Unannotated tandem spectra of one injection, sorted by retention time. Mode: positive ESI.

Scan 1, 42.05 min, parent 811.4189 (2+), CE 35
# DOMINANT (>30%)
680.127,736.593
# INTERMEDIATE (5-30%)
665.800,666.546,681.058,722.367,723.147,737.551,787.888,788.641,793.218,801.682,1065.479,1164.544,1165.548,1221.568,1222.586
# MINOR (<5%)
308.318,456.246,538.325,727.722,728.703,793.990,994.492,995.465,1066.546,1166.620,1223.751

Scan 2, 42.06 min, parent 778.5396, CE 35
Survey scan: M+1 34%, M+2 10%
# DOMINANT (>30%)
280.938,446.726,500.401,503.776,504.863,518.530,732.175,742.672,760.038
# INTERMEDIATE (5-30%)
229.265,248.978,252.871,298.364,343.105,373.014,426.894,495.708,521.313,555.949,588.497,595.364,632.775,656.323,663.422,679.727,692.129,721.204,741.547

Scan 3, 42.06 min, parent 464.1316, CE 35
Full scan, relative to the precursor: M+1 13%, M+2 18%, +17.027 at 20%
# DOMINANT (>30%)
194.778,209.026,445.456,446.175,454.690
# INTERMEDIATE (5-30%)
193.165,211.139,233.255,284.120,288.296,333.263,336.325,337.136,374.002,377.403,382.861,403.135,418.477,422.500,423.322,424.667,427.334,428.023,432.462,442.221,446.958,449.244,456.072

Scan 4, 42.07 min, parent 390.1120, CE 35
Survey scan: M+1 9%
# DOMINANT (>30%)
308.053,346.295,349.139,371.276,372.336,374.782,375.966
# INTERMEDIATE (5-30%)
137.055,163.928,165.005,166.009,210.213,230.997,250.317,262.110,266.084,285.101,287.747,321.660,343.221,344.335,347.195,352.171,354.112,356.851,362.961,381.140,381.875

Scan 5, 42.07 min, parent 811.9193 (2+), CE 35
# DOMINANT (>30%)
680.276,736.816,737.524
# INTERMEDIATE (5-30%)
666.449,681.015,722.996,728.538,788.606,793.323,794.056,802.179,1066.515,1164.696,1165.559,1166.560,1222.545
# MINOR (<5%)
308.155,456.224,724.041,727.823,789.634,994.398,995.478,1065.528,1067.449,1167.531,1221.533,1223.546

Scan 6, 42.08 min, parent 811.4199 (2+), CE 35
# DOMINANT (>30%)
680.056,736.567
# INTERMEDIATE (5-30%)
665.802,666.516,681.015,722.342,723.080,737.493,787.827,788.601,793.201,1065.495,1164.527,1165.515,1221.594,1222.628
# MINOR (<5%)
308.236,555.407,727.705,728.427,789.543,793.991,801.400,802.030,994.456,995.478,1066.551,1166.521

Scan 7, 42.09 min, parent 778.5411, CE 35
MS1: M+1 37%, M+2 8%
# DOMINANT (>30%)
281.164,282.889,357.133,500.308,518.542,555.817,688.472,705.461,717.046,732.308,742.185,760.490,763.973
# INTERMEDIATE (5-30%)
429.252,446.971,501.387,503.848,541.272,547.952,591.894,595.309,596.088,633.004,703.010,715.996,734.941,751.068,755.757

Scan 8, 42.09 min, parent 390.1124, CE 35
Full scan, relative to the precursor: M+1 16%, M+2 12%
# DOMINANT (>30%)
307.949,349.114,371.442,372.368
# INTERMEDIATE (5-30%)
137.175,164.197,165.206,184.895,205.098,209.209,226.016,234.142,235.202,242.168,263.305,291.114,318.235,322.073,329.193,334.113,346.994,348.169,353.339,362.170,373.409,375.077,376.002,388.152

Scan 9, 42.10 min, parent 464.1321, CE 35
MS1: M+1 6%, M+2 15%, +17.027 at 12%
# DOMINANT (>30%)
195.033,209.115,446.246
# INTERMEDIATE (5-30%)
193.222,194.080,206.942,208.035,209.974,211.004,227.098,251.098,268.094,279.255,295.287,298.132,336.354,368.100,379.052,380.312,383.233,396.745,407.866,410.307,413.414,425.859,431.697,445.344,449.095

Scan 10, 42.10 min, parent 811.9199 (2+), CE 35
# DOMINANT (>30%)
680.449,736.804,737.520
# INTERMEDIATE (5-30%)
666.515,681.449,723.092,728.122,788.555,793.770,802.501,1065.584,1066.486,1164.570,1165.545,1166.581,1222.576
# MINOR (<5%)
308.177,456.173,665.672,722.449,728.963,789.572,795.055,801.895,995.512,1067.483,1221.653,1223.561

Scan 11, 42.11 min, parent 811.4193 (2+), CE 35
# DOMINANT (>30%)
680.090,736.321,737.008
# INTERMEDIATE (5-30%)
665.826,666.598,681.073,722.446,723.102,727.719,737.964,788.110,789.238,792.975,793.689,801.729,994.424,1065.493,1066.500,1164.510,1165.577,1166.555,1221.573,1222.547
# MINOR (<5%)
308.160,456.243,728.560,995.572,1223.649

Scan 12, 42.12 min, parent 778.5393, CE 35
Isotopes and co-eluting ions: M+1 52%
# DOMINANT (>30%)
500.473,518.272,760.369
# INTERMEDIATE (5-30%)
267.973,346.261,357.043,396.211,405.239,479.237,503.995,537.433,541.201,542.364,556.142,557.539,558.971,611.343,630.211,643.631,644.529,680.431,704.544,723.937,733.033,741.891,747.138,761.600,766.508

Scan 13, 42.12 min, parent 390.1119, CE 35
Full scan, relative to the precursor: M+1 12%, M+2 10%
# DOMINANT (>30%)
165.159,308.033
# INTERMEDIATE (5-30%)
137.140,152.200,196.169,256.285,264.150,283.301,297.068,319.395,321.945,325.666,335.141,343.222,346.059,346.892,348.785,352.284,353.157,362.242,366.952,368.023,369.029,372.347,373.806,375.056,375.688,380.814

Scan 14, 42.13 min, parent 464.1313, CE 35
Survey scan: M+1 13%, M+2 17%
# DOMINANT (>30%)
195.148,209.052,445.304,446.177
# INTERMEDIATE (5-30%)
192.990,194.133,196.053,287.005,288.151,294.196,297.840,307.279,353.320,365.134,367.377,395.184,396.339,418.073,419.201,422.885,428.237,432.304,436.336,447.219,448.249,449.014,450.400,454.656

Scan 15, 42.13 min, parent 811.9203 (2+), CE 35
# DOMINANT (>30%)
680.264,736.775,737.557
# INTERMEDIATE (5-30%)
665.956,666.595,681.059,723.079,728.150,788.549,793.722,802.214,1066.499,1164.594,1165.545,1166.586,1222.632
# MINOR (<5%)
308.207,439.192,456.340,671.823,789.676,795.104,994.467,995.517,1065.490,1067.473,1221.660,1223.539

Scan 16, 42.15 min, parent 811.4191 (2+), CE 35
# DOMINANT (>30%)
680.084,736.620
# INTERMEDIATE (5-30%)
665.776,666.526,681.043,722.393,723.055,727.710,737.526,788.178,801.664,1065.439,1164.513,1165.593,1221.538
# MINOR (<5%)
308.187,439.131,456.303,538.346,728.568,789.082,793.093,793.956,994.484,995.416,1066.460,1166.696,1222.486

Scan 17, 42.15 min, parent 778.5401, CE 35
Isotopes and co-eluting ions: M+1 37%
# DOMINANT (>30%)
355.315,356.783,500.483,518.431,731.830,741.938,759.146,760.520,762.693
# INTERMEDIATE (5-30%)
282.009,283.222,309.983,327.181,342.921,370.733,387.763,504.067,504.712,520.790,549.311,571.518,575.638,632.190,660.013,693.769,743.076,746.487,755.021

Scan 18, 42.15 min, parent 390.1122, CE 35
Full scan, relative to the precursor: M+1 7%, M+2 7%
# DOMINANT (>30%)
165.145,308.051,331.937,372.363,375.013
# INTERMEDIATE (5-30%)
137.087,163.967,179.195,206.158,236.227,266.105,295.359,300.702,321.940,334.051,335.084,335.994,346.181,349.097,353.159,354.078,358.287,371.363,373.924,376.143,381.029,386.985,387.785

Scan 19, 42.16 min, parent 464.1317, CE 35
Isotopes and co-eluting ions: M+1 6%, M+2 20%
# DOMINANT (>30%)
195.125,209.112,417.862,427.999,431.079,445.415,446.462
# INTERMEDIATE (5-30%)
211.107,212.087,281.077,282.071,286.988,289.736,305.307,337.679,338.666,343.364,371.827,382.990,390.690,399.962,404.702,420.230,422.975,436.049,440.430,448.539,455.184

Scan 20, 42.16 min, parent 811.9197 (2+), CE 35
# DOMINANT (>30%)
680.418,736.768,737.527
# INTERMEDIATE (5-30%)
666.222,681.443,723.009,728.293,788.536,793.613,802.183,1066.531,1164.552,1165.516,1166.528,1222.609
# MINOR (<5%)
308.150,439.179,667.031,738.520,789.514,794.320,994.401,995.448,1065.500,1067.506,1167.548,1223.642,1359.633

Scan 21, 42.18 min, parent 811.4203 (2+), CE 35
# DOMINANT (>30%)
680.101,736.597
# INTERMEDIATE (5-30%)
666.013,681.000,722.408,723.139,727.758,737.484,787.775,788.377,789.020,793.235,801.658,1065.574,1164.514,1165.561,1221.592
# MINOR (<5%)
308.285,456.229,666.906,671.473,728.476,794.037,994.447,995.506,1066.587,1166.646,1222.631

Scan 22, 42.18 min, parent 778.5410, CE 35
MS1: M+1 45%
# DOMINANT (>30%)
500.358,518.313,742.223,760.123
# INTERMEDIATE (5-30%)
259.046,299.890,389.053,397.401,504.834,557.032,576.340,581.113,587.019,607.100,616.172,627.998,630.067,631.098,713.478,721.353,728.078,729.243,731.791,732.655,733.898,744.060,745.864,761.069

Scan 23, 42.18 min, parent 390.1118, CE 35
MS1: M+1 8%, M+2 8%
# DOMINANT (>30%)
164.125,307.948,371.287,372.285,374.994,381.000
# INTERMEDIATE (5-30%)
165.113,193.230,234.199,251.282,265.871,284.350,293.856,302.338,316.335,322.206,330.713,345.926,348.433,349.064,353.386,354.362,357.931,360.337,368.272,373.784,376.120,386.859

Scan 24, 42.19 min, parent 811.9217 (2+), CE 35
# DOMINANT (>30%)
680.316,736.983
# INTERMEDIATE (5-30%)
666.166,681.100,722.821,723.668,737.945,788.320,789.054,794.056,802.241,1066.507,1164.659,1165.562,1166.570,1222.555
# MINOR (<5%)
308.274,439.213,667.049,671.538,728.133,729.041,793.267,995.444,1065.414,1221.639,1223.564,1359.730

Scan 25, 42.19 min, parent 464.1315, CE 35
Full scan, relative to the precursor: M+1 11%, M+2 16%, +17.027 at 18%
# DOMINANT (>30%)
195.087,209.207,446.223,455.215
# INTERMEDIATE (5-30%)
192.943,194.114,196.079,207.089,208.175,210.091,211.256,227.073,235.295,273.895,288.117,306.057,324.180,325.119,325.807,337.244,374.029,383.449,418.076,420.056,424.316,427.947,448.145,449.046

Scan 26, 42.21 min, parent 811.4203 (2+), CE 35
# DOMINANT (>30%)
680.097,736.352,737.037,788.138,1164.586
# INTERMEDIATE (5-30%)
308.283,666.070,680.992,722.607,723.476,727.723,737.924,789.188,793.261,794.167,801.747,994.479,1065.580,1165.621,1221.622,1222.594
# MINOR (<5%)
439.236,456.292,666.987,995.534,1066.556,1166.652,1223.693

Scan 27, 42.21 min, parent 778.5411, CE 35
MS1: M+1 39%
# DOMINANT (>30%)
500.369,502.948,742.416,759.676
# INTERMEDIATE (5-30%)
266.960,357.030,428.933,467.441,478.008,505.052,518.224,521.334,522.829,548.452,556.030,557.199,584.638,630.066,636.701,649.843,687.486,698.837,703.538,720.417,731.910,746.462,755.455,761.605

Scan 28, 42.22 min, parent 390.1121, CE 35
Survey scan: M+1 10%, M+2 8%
# DOMINANT (>30%)
164.126,165.085,307.820,372.313,374.868
# INTERMEDIATE (5-30%)
119.096,137.064,266.080,291.772,297.870,299.969,317.269,318.236,336.071,337.137,344.290,346.016,347.033,348.196,349.178,351.891,359.299,360.981,362.025,371.195,374.018,381.973,385.319

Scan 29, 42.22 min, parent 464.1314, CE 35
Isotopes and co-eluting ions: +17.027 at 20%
# DOMINANT (>30%)
195.146,207.780,209.123,288.234,418.064,445.447
# INTERMEDIATE (5-30%)
192.029,193.137,194.148,196.205,210.140,211.033,227.083,282.141,388.432,391.476,404.388,406.806,414.426,416.671,422.295,423.076,427.976,429.884,440.824,446.367,448.773,455.163

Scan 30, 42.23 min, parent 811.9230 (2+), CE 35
# DOMINANT (>30%)
680.414,736.824,737.522
# INTERMEDIATE (5-30%)
666.224,667.058,681.350,723.095,788.519,793.636,802.285,1065.621,1066.542,1164.538,1165.589,1166.631,1222.610
# MINOR (<5%)
308.189,722.414,724.033,727.865,728.638,789.622,794.468,994.497,995.584,1067.529,1221.651,1223.555

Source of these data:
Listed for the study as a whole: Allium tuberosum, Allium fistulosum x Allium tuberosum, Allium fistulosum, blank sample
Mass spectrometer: LTQ-FT (Thermo Fisher Scientific)
Run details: tissue: leaf; organism: Allium fistulosum; cultivar: Nissatonegi
Study: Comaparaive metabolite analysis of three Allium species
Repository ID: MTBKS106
